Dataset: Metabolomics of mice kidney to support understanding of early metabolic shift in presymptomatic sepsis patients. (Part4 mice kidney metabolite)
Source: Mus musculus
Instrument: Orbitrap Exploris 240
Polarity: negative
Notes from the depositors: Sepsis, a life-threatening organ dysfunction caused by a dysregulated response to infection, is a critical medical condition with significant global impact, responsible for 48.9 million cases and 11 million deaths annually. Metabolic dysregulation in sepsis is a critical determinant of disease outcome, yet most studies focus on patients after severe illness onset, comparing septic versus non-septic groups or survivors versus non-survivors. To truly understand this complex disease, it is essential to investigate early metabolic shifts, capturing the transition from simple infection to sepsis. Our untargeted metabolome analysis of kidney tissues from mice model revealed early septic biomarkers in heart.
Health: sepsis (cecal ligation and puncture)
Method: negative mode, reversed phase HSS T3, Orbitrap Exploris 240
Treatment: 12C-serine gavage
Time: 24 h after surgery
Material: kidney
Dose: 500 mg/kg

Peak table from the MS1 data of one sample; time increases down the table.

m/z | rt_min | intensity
496.241 | 5.02 | 4.3e5
290.013 | 5.02 | 1.7e5
318.167 | 5.03 | 2.4e5
288.156 | 5.03 | 1.9e5
245.097 | 5.03 | 1.8e5
430.194 | 5.03 | 1.3e5
439.195 | 5.03 | 1.1e5
338.183 | 5.03 | 8.2e4
385.257 | 5.04 | 2.0e5
469.206 | 5.04 | 1.7e5
358.047 | 5.04 | 1.4e5
348.018 | 5.04 | 1.3e5
351.144 | 5.04 | 1.3e5
357.250 | 5.04 | 1.2e5
359.055 | 5.04 | 1.1e5
324.168 | 5.04 | 1.1e5
429.160 | 5.04 | 1.0e5
413.004 | 5.05 | 3.9e5
571.131 | 5.05 | 3.7e5
411.996 | 5.05 | 3.0e5
205.035 | 5.05 | 2.6e5
241.119 | 5.05 | 2.5e5
557.137 | 5.05 | 2.0e5
357.226 | 5.05 | 1.9e5
649.147 | 5.05 | 1.9e5
113.989 | 5.05 | 1.8e5
335.061 | 5.05 | 1.7e5
528.214 | 5.05 | 1.6e5
326.057 | 5.05 | 1.5e5
857.153 | 5.05 | 1.2e5
215.140 | 5.05 | 1.2e5
396.141 | 5.05 | 1.0e5
588.254 | 5.05 | 9.6e4
157.931 | 5.05 | 9.3e4
111.009 | 5.05 | 8.4e4
896.233 | 5.06 | 5.3e5
620.209 | 5.06 | 3.9e5
135.032 | 5.06 | 2.6e5
589.073 | 5.06 | 2.5e5
145.051 | 5.06 | 2.3e5
431.063 | 5.06 | 2.0e5
191.020 | 5.06 | 1.7e5
635.080 | 5.06 | 1.2e5
302.136 | 5.06 | 1.2e5
598.150 | 5.06 | 1.1e5
366.998 | 5.06 | 1.0e5
408.001 | 5.06 | 9.6e4
130.944 | 5.06 | 8.2e4
721.150 | 5.07 | 4.5e5
332.146 | 5.07 | 3.1e5
237.092 | 5.07 | 2.7e5
459.996 | 5.07 | 2.3e5
682.071 | 5.07 | 1.1e5
345.178 | 5.07 | 9.7e4
485.944 | 5.07 | 8.9e4
449.967 | 5.07 | 8.3e4
484.937 | 5.08 | 1.6e5
386.155 | 5.08 | 1.5e5
308.138 | 5.08 | 8.7e4
315.167 | 5.08 | 8.7e4
486.933 | 5.08 | 7.8e4
272.162 | 5.09 | 5.5e5
391.938 | 5.09 | 2.9e5
386.139 | 5.09 | 1.8e5
401.967 | 5.09 | 1.7e5
464.227 | 5.09 | 1.6e5
288.120 | 5.09 | 9.2e4
267.098 | 5.11 | 4.1e5
125.873 | 5.11 | 2.6e5
217.866 | 5.11 | 1.8e5
127.870 | 5.11 | 1.6e5
415.231 | 5.11 | 1.5e5
357.251 | 5.11 | 1.5e5
197.902 | 5.11 | 1.2e5
372.225 | 5.11 | 1.2e5
207.837 | 5.11 | 8.8e4
282.084 | 5.12 | 3.2e5
215.868 | 5.12 | 2.8e5
426.272 | 5.12 | 1.9e5
372.189 | 5.12 | 1.9e5
324.168 | 5.12 | 8.8e4
432.124 | 5.13 | 5.9e5
330.167 | 5.13 | 4.7e5
354.107 | 5.13 | 3.6e5
102.949 | 5.13 | 2.9e5
332.031 | 5.13 | 2.7e5
288.157 | 5.13 | 2.5e5
318.131 | 5.13 | 2.4e5
322.003 | 5.13 | 2.1e5
329.183 | 5.13 | 2.0e5
311.974 | 5.13 | 1.9e5
381.126 | 5.13 | 1.8e5
313.971 | 5.13 | 1.2e5
327.986 | 5.14 | 5.9e5
300.041 | 5.14 | 2.9e5
301.050 | 5.14 | 2.5e5
326.997 | 5.14 | 2.1e5
291.021 | 5.14 | 2.0e5
428.215 | 5.14 | 2.0e5
520.263 | 5.14 | 1.9e5
290.013 | 5.14 | 1.7e5
202.072 | 5.14 | 1.3e5
317.094 | 5.14 | 1.2e5
686.327 | 5.14 | 1.2e5
328.995 | 5.14 | 1.0e5
329.983 | 5.14 | 9.4e4
342.052 | 5.14 | 8.6e4
414.034 | 5.14 | 8.6e4
348.995 | 5.14 | 8.4e4
359.024 | 5.14 | 8.0e4
334.023 | 5.14 | 7.8e4
483.221 | 5.15 | 1.3e5
332.146 | 5.15 | 8.7e4
393.178 | 5.15 | 8.6e4
304.151 | 5.15 | 8.1e4
294.110 | 5.16 | 2.7e5
359.194 | 5.16 | 1.2e5
444.002 | 5.16 | 1.2e5
468.941 | 5.16 | 1.1e5
488.999 | 5.16 | 1.0e5
473.273 | 5.16 | 9.8e4
531.279 | 5.17 | 4.3e5
316.152 | 5.17 | 1.7e5
524.084 | 5.17 | 1.2e5
203.002 | 5.17 | 9.7e4
369.976 | 5.18 | 4.2e5
471.294 | 5.18 | 4.0e5
380.005 | 5.18 | 3.2e5
272.125 | 5.18 | 3.1e5
324.978 | 5.18 | 2.7e5
335.007 | 5.18 | 2.6e5
318.005 | 5.18 | 1.7e5
386.118 | 5.18 | 1.6e5
560.060 | 5.18 | 1.4e5
376.010 | 5.18 | 1.2e5
303.070 | 5.18 | 1.2e5
298.078 | 5.18 | 1.1e5
363.941 | 5.18 | 9.4e4
382.953 | 5.18 | 7.9e4
485.284 | 5.20 | 3.5e5
396.001 | 5.20 | 3.3e5
182.046 | 5.20 | 3.2e5
288.157 | 5.20 | 2.9e5
458.262 | 5.20 | 2.8e5
274.141 | 5.20 | 2.2e5
310.118 | 5.20 | 2.1e5
365.071 | 5.20 | 2.1e5
385.972 | 5.20 | 1.8e5
343.198 | 5.20 | 1.8e5
388.134 | 5.20 | 1.1e5
389.204 | 5.20 | 1.0e5
287.055 | 5.20 | 9.7e4
89.024 | 5.21 | 5.3e5
132.868 | 5.21 | 2.4e5
373.173 | 5.21 | 2.2e5
571.321 | 5.21 | 1.9e5
134.865 | 5.21 | 1.8e5
375.943 | 5.21 | 1.3e5
346.162 | 5.21 | 9.5e4
377.940 | 5.21 | 9.2e4
385.257 | 5.21 | 9.2e4
383.071 | 5.21 | 8.3e4
357.225 | 5.22 | 8.7e4
553.238 | 5.23 | 4.6e5
484.289 | 5.23 | 2.9e5
743.348 | 5.23 | 1.5e5
313.971 | 5.24 | 4.7e5
464.113 | 5.24 | 3.9e5
308.125 | 5.24 | 3.4e5
402.113 | 5.24 | 2.8e5
324.097 | 5.24 | 1.7e5
275.997 | 5.24 | 1.5e5
288.120 | 5.24 | 8.5e4
389.990 | 5.24 | 8.1e4
334.980 | 5.24 | 7.9e4
89.024 | 5.25 | 5.5e5
257.078 | 5.25 | 3.3e5
293.055 | 5.25 | 2.6e5
286.026 | 5.25 | 2.0e5
486.269 | 5.25 | 1.9e5
287.034 | 5.25 | 1.9e5
419.055 | 5.25 | 1.9e5
320.074 | 5.25 | 1.3e5
501.268 | 5.25 | 8.4e4
143.119 | 5.25 | 8.3e4
295.051 | 5.25 | 7.9e4
255.096 | 5.25 | 7.9e4
266.090 | 5.26 | 4.7e5
286.973 | 5.26 | 2.0e5
667.281 | 5.26 | 1.6e5
276.945 | 5.26 | 1.5e5
231.947 | 5.26 | 1.3e5
821.908 | 5.26 | 1.2e5
267.924 | 5.26 | 9.0e4
241.976 | 5.26 | 8.3e4
374.157 | 5.26 | 7.9e4
281.114 | 5.27 | 4.1e5
100.934 | 5.27 | 3.8e5
725.846 | 5.27 | 2.2e5
355.198 | 5.27 | 1.1e5
205.840 | 5.27 | 9.6e4
302.136 | 5.27 | 8.1e4
329.183 | 5.27 | 8.0e4
135.902 | 5.29 | 6.2e5
215.869 | 5.29 | 3.5e5
125.873 | 5.29 | 3.3e5
221.947 | 5.29 | 2.6e5
217.866 | 5.29 | 2.2e5
127.870 | 5.29 | 2.0e5
177.957 | 5.29 | 1.3e5
908.475 | 5.29 | 1.2e5
180.973 | 5.29 | 1.2e5
197.902 | 5.29 | 1.1e5
227.997 | 5.29 | 1.1e5
462.221 | 5.30 | 3.9e5
429.210 | 5.30 | 2.5e5
375.968 | 5.30 | 2.1e5
336.859 | 5.30 | 1.6e5
239.903 | 5.30 | 1.4e5
377.965 | 5.30 | 1.2e5
865.423 | 5.30 | 8.7e4
357.961 | 5.31 | 3.2e5
359.958 | 5.31 | 2.4e5
321.985 | 5.31 | 2.3e5
331.178 | 5.31 | 1.7e5
332.014 | 5.31 | 1.6e5
385.997 | 5.31 | 1.6e5
396.026 | 5.31 | 1.5e5
385.257 | 5.31 | 1.2e5
531.222 | 5.31 | 1.0e5
323.982 | 5.31 | 7.9e4
340.005 | 5.32 | 6.1e5
342.002 | 5.32 | 3.7e5
359.230 | 5.32 | 1.6e5
304.028 | 5.32 | 9.6e4
343.199 | 5.32 | 9.1e4
520.176 | 5.33 | 5.0e5
530.205 | 5.33 | 4.3e5
431.288 | 5.33 | 3.6e5
341.013 | 5.33 | 2.2e5
305.036 | 5.33 | 1.8e5
315.065 | 5.33 | 1.8e5
343.010 | 5.33 | 1.4e5
314.057 | 5.33 | 1.3e5
400.232 | 5.33 | 1.1e5
329.133 | 5.33 | 9.1e4
356.068 | 5.33 | 7.9e4
317.065 | 5.33 | 7.9e4
346.162 | 5.34 | 2.3e5
328.152 | 5.34 | 1.9e5
332.147 | 5.34 | 1.4e5
382.993 | 5.34 | 1.3e5
407.933 | 5.34 | 1.2e5
427.991 | 5.34 | 1.2e5
449.252 | 5.34 | 1.1e5
478.267 | 5.34 | 1.1e5
417.962 | 5.34 | 8.8e4
397.061 | 5.35 | 4.2e5
295.094 | 5.35 | 2.8e5
290.118 | 5.35 | 2.7e5
389.168 | 5.35 | 2.4e5
344.077 | 5.35 | 2.1e5
357.214 | 5.35 | 2.0e5
381.155 | 5.35 | 1.6e5
459.171 | 5.35 | 1.4e5
373.173 | 5.35 | 1.4e5
277.083 | 5.35 | 1.3e5
387.189 | 5.35 | 1.2e5
415.184 | 5.35 | 9.7e4
309.109 | 5.36 | 4.2e5
131.035 | 5.36 | 2.3e5
414.272 | 5.36 | 2.3e5
316.152 | 5.36 | 1.4e5
578.270 | 5.36 | 1.3e5
585.337 | 5.36 | 1.3e5
366.167 | 5.36 | 1.3e5
468.294 | 5.36 | 9.7e4
568.241 | 5.36 | 8.9e4
511.219 | 5.37 | 4.9e5
482.174 | 5.37 | 4.6e5
521.248 | 5.37 | 3.9e5
419.179 | 5.37 | 3.7e5
589.236 | 5.37 | 3.5e5
438.162 | 5.37 | 2.8e5
538.238 | 5.37 | 2.5e5
532.264 | 5.37 | 2.1e5
780.402 | 5.37 | 1.9e5
387.225 | 5.37 | 1.7e5
330.167 | 5.37 | 1.5e5
528.225 | 5.37 | 1.1e5
312.095 | 5.39 | 4.9e5
188.093 | 5.39 | 4.0e5
302.066 | 5.39 | 3.0e5
536.787 | 5.39 | 2.3e5
478.162 | 5.39 | 1.7e5
301.131 | 5.39 | 1.4e5
390.954 | 5.39 | 1.3e5
266.089 | 5.39 | 1.2e5
400.984 | 5.39 | 1.1e5
465.184 | 5.39 | 1.0e5
411.012 | 5.39 | 9.5e4
304.063 | 5.39 | 9.2e4
392.951 | 5.39 | 9.2e4
459.930 | 5.40 | 3.3e5
479.988 | 5.40 | 3.1e5
469.959 | 5.40 | 2.9e5
461.926 | 5.40 | 2.1e5
434.990 | 5.40 | 2.0e5
460.937 | 5.40 | 1.8e5
424.961 | 5.40 | 1.6e5
845.402 | 5.40 | 1.5e5
451.034 | 5.40 | 9.9e4
495.907 | 5.40 | 8.4e4
580.921 | 5.40 | 7.8e4
619.141 | 5.41 | 1.4e5
373.221 | 5.41 | 9.3e4
371.071 | 5.41 | 8.3e4
397.061 | 5.42 | 3.8e5
288.989 | 5.43 | 2.7e5
278.960 | 5.43 | 1.7e5
183.848 | 5.43 | 1.2e5
343.199 | 5.43 | 9.8e4
387.189 | 5.43 | 9.7e4
360.177 | 5.43 | 8.5e4
389.984 | 5.44 | 3.3e5
400.013 | 5.44 | 2.3e5
581.269 | 5.44 | 2.1e5
410.042 | 5.44 | 1.6e5
74.025 | 5.44 | 1.3e5
233.963 | 5.44 | 1.2e5
269.939 | 5.44 | 1.1e5
221.093 | 5.44 | 9.3e4
243.991 | 5.44 | 8.2e4
233.097 | 5.45 | 3.6e5
745.374 | 5.45 | 2.6e5
357.961 | 5.45 | 2.3e5
389.187 | 5.45 | 2.0e5
359.958 | 5.45 | 1.5e5
321.985 | 5.45 | 1.4e5
403.183 | 5.45 | 1.3e5
368.123 | 5.45 | 1.1e5
332.014 | 5.45 | 9.1e4
341.084 | 5.45 | 8.6e4
316.188 | 5.46 | 5.5e5
336.157 | 5.46 | 4.2e5
279.108 | 5.46 | 1.7e5
388.172 | 5.46 | 1.6e5
446.139 | 5.46 | 1.4e5
430.181 | 5.46 | 1.1e5
450.150 | 5.46 | 9.7e4
256.955 | 5.46 | 8.6e4
502.242 | 5.46 | 7.9e4
229.874 | 5.47 | 1.7e5
155.874 | 5.47 | 1.4e5
219.845 | 5.47 | 1.2e5
211.918 | 5.47 | 1.2e5
164.836 | 5.47 | 1.2e5
128.878 | 5.47 | 1.1e5
213.088 | 5.47 | 9.2e4
221.842 | 5.47 | 8.8e4
207.837 | 5.47 | 8.8e4
549.304 | 5.47 | 8.7e4
187.861 | 5.47 | 8.1e4
172.868 | 5.47 | 7.9e4
160.842 | 5.49 | 3.6e5
162.839 | 5.49 | 3.4e5
136.910 | 5.49 | 1.7e5
359.183 | 5.49 | 1.6e5
126.881 | 5.49 | 1.6e5
180.900 | 5.49 | 1.5e5
170.871 | 5.49 | 1.3e5
527.368 | 5.49 | 1.0e5
338.184 | 5.49 | 9.9e4
170.833 | 5.49 | 8.2e4
418.144 | 5.50 | 5.0e5
416.129 | 5.50 | 1.9e5
499.705 | 5.50 | 1.1e5
386.118 | 5.50 | 8.6e4
272.125 | 5.51 | 5.9e5
744.389 | 5.51 | 3.2e5
475.983 | 5.51 | 3.0e5
273.055 | 5.51 | 2.2e5
318.168 | 5.51 | 2.2e5
324.133 | 5.51 | 2.2e5
558.161 | 5.51 | 2.1e5
304.151 | 5.51 | 2.0e5
338.113 | 5.51 | 1.8e5
302.136 | 5.51 | 1.6e5
308.125 | 5.51 | 1.6e5
363.050 | 5.51 | 1.1e5
322.154 | 5.51 | 1.0e5
402.149 | 5.51 | 9.6e4
461.220 | 5.52 | 4.2e5
308.024 | 5.52 | 3.9e5
359.055 | 5.52 | 2.9e5
435.147 | 5.52 | 2.8e5
571.292 | 5.52 | 2.7e5
394.162 | 5.52 | 2.4e5
297.995 | 5.52 | 2.3e5
434.140 | 5.52 | 2.3e5
